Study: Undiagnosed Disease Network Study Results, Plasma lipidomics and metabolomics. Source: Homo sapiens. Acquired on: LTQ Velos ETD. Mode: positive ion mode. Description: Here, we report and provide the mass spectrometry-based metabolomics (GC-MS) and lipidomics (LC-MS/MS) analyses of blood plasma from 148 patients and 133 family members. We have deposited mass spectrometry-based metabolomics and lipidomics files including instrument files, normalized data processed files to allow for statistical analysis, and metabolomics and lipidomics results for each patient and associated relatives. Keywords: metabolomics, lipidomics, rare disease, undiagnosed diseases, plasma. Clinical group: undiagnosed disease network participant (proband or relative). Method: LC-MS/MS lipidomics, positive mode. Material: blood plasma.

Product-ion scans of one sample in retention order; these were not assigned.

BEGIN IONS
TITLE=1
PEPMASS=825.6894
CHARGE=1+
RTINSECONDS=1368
807.693 19
796.346 9
795.421 7
766.540 16
765.561 12
184.928 3
184.014 100
END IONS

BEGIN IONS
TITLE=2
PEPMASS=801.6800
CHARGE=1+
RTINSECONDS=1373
783.608 11
782.596 19
185.967 3
185.008 17
184.000 100
END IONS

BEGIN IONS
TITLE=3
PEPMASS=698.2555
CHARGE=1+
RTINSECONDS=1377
369.123 9
355.071 9
299.062 21
295.104 27
281.052 48
239.095 22
225.043 48
221.085 100
209.012 4
207.033 34
149.045 39
147.066 25
END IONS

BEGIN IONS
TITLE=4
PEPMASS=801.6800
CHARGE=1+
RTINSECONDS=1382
801.682 4
783.663 10
782.686 16
186.088 4
185.029 16
184.049 100
END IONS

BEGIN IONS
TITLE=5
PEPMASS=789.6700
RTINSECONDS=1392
771.593 11
770.556 12
186.032 4
184.978 19
184.001 100
END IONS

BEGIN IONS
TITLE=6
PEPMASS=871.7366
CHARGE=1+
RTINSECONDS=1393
865.300 9
863.267 5
854.674 38
853.804 87
852.923 12
844.101 10
843.210 5
841.635 25
838.780 9
835.820 5
827.926 10
826.659 7
825.826 7
814.561 4
813.589 100
812.601 63
811.881 50
809.797 8
793.862 4
775.847 8
772.891 5
771.960 6
769.791 8
758.045 12
752.611 8
713.696 7
697.797 5
689.874 17
688.647 44
665.473 5
633.456 6
604.753 5
601.447 5
573.320 9
467.412 7
269.038 8
END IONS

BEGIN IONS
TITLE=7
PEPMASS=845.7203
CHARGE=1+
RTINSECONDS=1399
630.618 6
613.615 5
612.608 12
522.333 4
521.831 14
521.333 11
520.833 5
492.296 3
268.132 5
264.269 5
185.078 9
184.074 100
125.000 3
104.107 9
END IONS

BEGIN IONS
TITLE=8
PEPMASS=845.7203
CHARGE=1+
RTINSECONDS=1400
845.720 31
837.093 40
836.406 100
828.696 8
827.764 39
826.904 3
818.299 4
816.666 30
816.006 44
813.729 4
810.647 4
809.830 4
807.548 10
806.820 9
787.675 9
786.601 11
771.594 3
761.553 13
754.693 4
753.718 9
656.676 5
631.577 20
630.568 48
613.670 6
612.726 6
589.464 4
531.042 20
530.190 24
521.764 8
521.162 4
269.157 4
268.100 10
184.074 13
END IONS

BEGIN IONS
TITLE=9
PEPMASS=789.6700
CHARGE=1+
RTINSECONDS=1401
771.708 13
770.616 13
186.020 4
185.019 21
184.022 100
END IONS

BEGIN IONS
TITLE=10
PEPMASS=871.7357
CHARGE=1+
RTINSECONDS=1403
812.610 4
752.581 4
688.604 4
269.134 5
268.131 18
186.077 4
185.078 13
184.074 100
125.001 3
104.107 10
END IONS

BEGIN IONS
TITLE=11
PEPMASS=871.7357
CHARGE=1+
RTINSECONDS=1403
862.793 6
854.814 33
853.717 74
852.663 23
842.418 12
840.941 7
839.724 4
836.686 9
835.674 11
832.892 9
828.663 4
827.865 5
826.859 4
825.643 17
813.573 63
812.606 100
811.861 36
810.734 7
809.677 5
795.704 10
793.603 4
787.479 59
785.731 5
784.753 4
777.657 5
752.582 7
722.507 4
688.601 25
612.636 4
604.610 5
573.412 8
556.467 6
555.432 7
269.130 20
268.071 38
183.929 12
END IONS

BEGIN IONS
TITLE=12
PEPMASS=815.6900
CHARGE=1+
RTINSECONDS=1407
797.610 26
186.001 8
184.979 26
183.989 100
END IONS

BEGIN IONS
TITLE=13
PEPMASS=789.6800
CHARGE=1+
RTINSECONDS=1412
771.676 14
770.667 10
186.124 3
185.056 18
184.025 100
END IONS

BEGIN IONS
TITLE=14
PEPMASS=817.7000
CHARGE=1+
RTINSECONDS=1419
186.078 10
185.077 23
184.074 100
125.000 5
END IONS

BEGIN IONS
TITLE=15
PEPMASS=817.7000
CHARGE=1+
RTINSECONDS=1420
800.722 6
799.647 23
798.490 6
185.973 11
184.971 28
183.980 100
END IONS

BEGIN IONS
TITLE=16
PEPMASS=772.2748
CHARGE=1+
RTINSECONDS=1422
369.123 10
355.071 10
299.062 18
295.103 24
281.051 42
239.095 21
225.043 39
221.085 100
209.012 4
207.033 29
184.074 14
149.045 34
147.066 20
END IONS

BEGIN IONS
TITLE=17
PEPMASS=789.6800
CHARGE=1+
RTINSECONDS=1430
771.635 10
770.652 7
184.968 11
184.009 100
END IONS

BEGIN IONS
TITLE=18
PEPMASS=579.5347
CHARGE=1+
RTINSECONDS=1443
570.945 5
561.499 6
560.463 4
519.389 4
325.259 3
297.350 4
295.251 3
267.189 82
249.181 21
239.173 100
221.163 12
179.133 5
165.097 11
151.058 16
137.062 19
125.025 5
123.031 16
END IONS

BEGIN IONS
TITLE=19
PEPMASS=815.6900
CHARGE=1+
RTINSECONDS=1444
797.655 25
796.630 5
691.565 9
185.011 8
184.014 100
END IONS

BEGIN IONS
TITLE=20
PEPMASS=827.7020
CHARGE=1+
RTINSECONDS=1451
809.638 26
809.034 4
798.229 26
797.391 7
768.508 13
767.514 13
575.387 3
183.949 100
END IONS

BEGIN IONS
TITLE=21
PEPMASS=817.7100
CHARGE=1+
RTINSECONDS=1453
799.564 27
798.581 5
693.495 4
185.932 8
184.927 26
183.940 100
END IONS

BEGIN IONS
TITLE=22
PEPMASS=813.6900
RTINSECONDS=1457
795.636 95
794.828 11
792.293 4
651.629 4
633.564 19
632.627 7
183.980 100
END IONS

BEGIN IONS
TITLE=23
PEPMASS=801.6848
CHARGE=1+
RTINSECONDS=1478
783.637 29
782.685 3
183.983 100
END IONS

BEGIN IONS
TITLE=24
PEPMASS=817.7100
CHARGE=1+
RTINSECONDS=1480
799.611 21
798.709 4
185.973 6
184.942 18
183.929 100
END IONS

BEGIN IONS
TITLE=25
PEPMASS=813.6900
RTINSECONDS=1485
813.690 15
796.563 8
795.629 31
794.671 5
753.584 5
475.302 16
474.314 22
339.218 5
184.006 100
END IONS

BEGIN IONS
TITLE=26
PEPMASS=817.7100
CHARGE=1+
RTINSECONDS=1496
800.607 5
799.600 28
798.562 4
757.441 5
185.963 6
184.921 17
183.941 100
END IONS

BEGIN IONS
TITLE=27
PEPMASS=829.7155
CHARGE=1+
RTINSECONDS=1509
811.643 32
810.754 4
183.964 100
END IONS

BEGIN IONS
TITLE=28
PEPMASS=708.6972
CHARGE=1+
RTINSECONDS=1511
691.548 38
690.606 47
689.946 10
673.564 9
672.635 10
663.463 3
654.461 4
652.041 6
650.515 99
649.392 8
648.498 13
632.505 100
630.429 3
582.417 7
581.411 4
430.167 4
411.340 7
END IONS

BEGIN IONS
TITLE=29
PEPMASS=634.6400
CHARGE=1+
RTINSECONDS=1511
634.633 5
616.636 10
369.393 4
368.390 4
284.285 7
283.283 23
282.280 18
266.275 29
265.272 100
264.269 76
254.276 3
253.273 12
252.269 10
END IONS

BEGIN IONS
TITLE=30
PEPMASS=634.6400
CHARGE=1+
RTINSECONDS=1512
634.642 4
616.598 100
615.660 39
614.764 3
604.611 16
603.596 6
369.388 4
368.355 3
283.264 7
282.267 6
266.231 20
265.237 59
264.262 48
END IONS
